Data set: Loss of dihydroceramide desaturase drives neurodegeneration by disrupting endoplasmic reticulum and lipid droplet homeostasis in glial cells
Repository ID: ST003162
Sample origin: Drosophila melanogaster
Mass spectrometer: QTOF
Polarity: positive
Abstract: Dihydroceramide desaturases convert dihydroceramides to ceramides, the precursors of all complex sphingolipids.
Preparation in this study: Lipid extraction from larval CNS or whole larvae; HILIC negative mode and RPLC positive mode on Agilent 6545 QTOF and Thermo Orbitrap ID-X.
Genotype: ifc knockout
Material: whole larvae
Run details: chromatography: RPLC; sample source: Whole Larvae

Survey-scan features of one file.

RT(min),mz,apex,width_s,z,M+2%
22.64,785.662,3.8e3,10,1,-
22.65,780.707,5.7e3,9,1,21
22.65,801.637,1.6e3,11,1,-
22.67,811.679,2.3e3,13,1,-
22.67,917.699,1.8e3,6,1,-
22.67,980.863,1.6e3,5,1,-
22.68,896.770,5.3e3,6,1,53
22.68,901.725,3.9e3,6,1,-
22.69,806.723,3.2e3,15,-,-
22.72,903.728,2.8e3,10,1,-
22.80,123.086,2.2e3,3,-,-
22.83,773.663,9.5e3,6,1,-
22.83,789.636,2.8e3,6,1,-
22.85,838.784,5.7e3,5,1,17
22.85,852.799,9.0e3,6,1,19
22.85,836.764,6.0e3,6,1,-
22.86,850.785,1.0e4,5,1,-
22.86,835.749,4.4e3,6,-,-
22.86,1142.367,2.4e3,5,-,-
22.86,549.487,1.7e3,5,-,-
22.87,1143.368,3.2e3,4,1,68
22.87,824.765,2.6e3,6,-,-
22.87,884.655,1.9e3,6,1,-
22.88,876.801,8.5e3,6,1,-
22.88,862.779,6.0e3,5,1,-
22.88,861.765,4.4e3,7,-,-
22.88,883.652,1.9e3,4,-,-
22.89,910.671,1.6e3,5,1,-
22.91,930.848,9.0e3,6,1,27
22.92,916.832,5.7e3,6,1,-
22.92,867.682,4.9e3,6,1,25
22.92,902.816,2.3e3,7,1,-
22.92,887.780,2.0e3,6,-,-
22.92,888.793,1.9e3,6,-,-
22.98,956.863,4.0e3,6,1,24
22.99,893.698,3.1e3,6,1,-
22.99,877.725,7.3e3,6,1,21
23.00,942.848,2.5e3,5,1,-
23.00,982.878,2.2e3,7,1,-
23.01,898.785,8.0e3,6,1,28
23.01,903.740,4.2e3,7,1,28
23.01,787.678,3.1e3,10,1,-
23.01,968.862,1.4e3,6,1,-
23.02,919.713,1.8e3,7,1,-
23.04,782.723,6.3e3,9,1,21
23.04,813.694,3.7e3,10,1,19
23.05,808.738,6.8e3,11,1,-
23.07,1218.385,2.9e3,5,1,51
23.07,1216.385,2.3e3,5,1,-
23.07,135.003,1.6e3,11,-,-
23.09,926.802,2.2e3,11,-,-
23.09,205.069,1.5e3,17,-,-
23.09,839.710,2.3e3,12,1,-
23.11,834.754,4.4e3,12,-,-
23.11,931.757,1.6e3,9,1,-
23.13,363.231,4.1e3,226,-,-
23.16,82.945,1.5e3,90,-,-
23.22,801.693,5.5e3,6,1,22
23.23,843.684,1.0e4,5,1,25
23.23,878.816,9.6e3,5,1,-
23.23,880.830,7.4e3,7,1,18
23.23,863.781,4.1e3,6,-,-
23.23,912.687,1.8e3,5,1,-
23.24,864.796,6.1e3,6,1,-
23.24,866.815,5.0e3,7,1,-
23.24,1291.404,2.0e3,4,1,78
23.24,817.667,1.4e3,11,1,-
23.24,1290.403,1.4e3,4,-,-
23.24,869.699,9.0e3,6,1,24
23.24,904.832,7.0e3,5,1,-
23.25,890.811,4.9e3,6,1,-
23.25,889.796,3.4e3,7,-,-
23.29,958.879,5.8e3,6,1,29
23.29,123.086,1.7e3,3,-,-
23.29,879.741,7.5e3,6,1,24
23.29,895.712,2.7e3,7,1,30
23.29,930.847,1.7e3,7,1,-
23.30,944.863,3.5e3,7,1,-
23.31,900.801,9.1e3,6,1,34
23.31,984.894,2.7e3,6,1,-
23.32,905.756,3.9e3,6,1,23
23.32,970.879,1.9e3,6,1,-
23.38,815.709,3.5e3,9,1,26
23.38,841.725,2.8e3,10,1,-
23.39,810.754,1.0e4,9,1,16
23.39,831.683,1.5e3,6,-,-
23.41,836.770,6.6e3,10,1,-
23.43,123.089,1.7e3,10,-,-
23.43,954.835,1.4e3,10,1,-
23.43,862.785,3.3e3,11,-,-
23.53,845.699,1.5e3,8,-,-
23.55,908.863,8.9e3,7,1,21
23.55,946.879,7.3e3,6,1,-
23.55,894.847,6.0e3,7,1,22
23.55,829.725,5.9e3,6,1,19
23.55,906.847,5.3e3,5,1,-
23.55,892.827,3.9e3,6,-,-
23.55,891.813,2.4e3,5,-,-
23.56,881.757,9.8e3,6,1,23
23.56,871.715,4.6e3,5,1,28
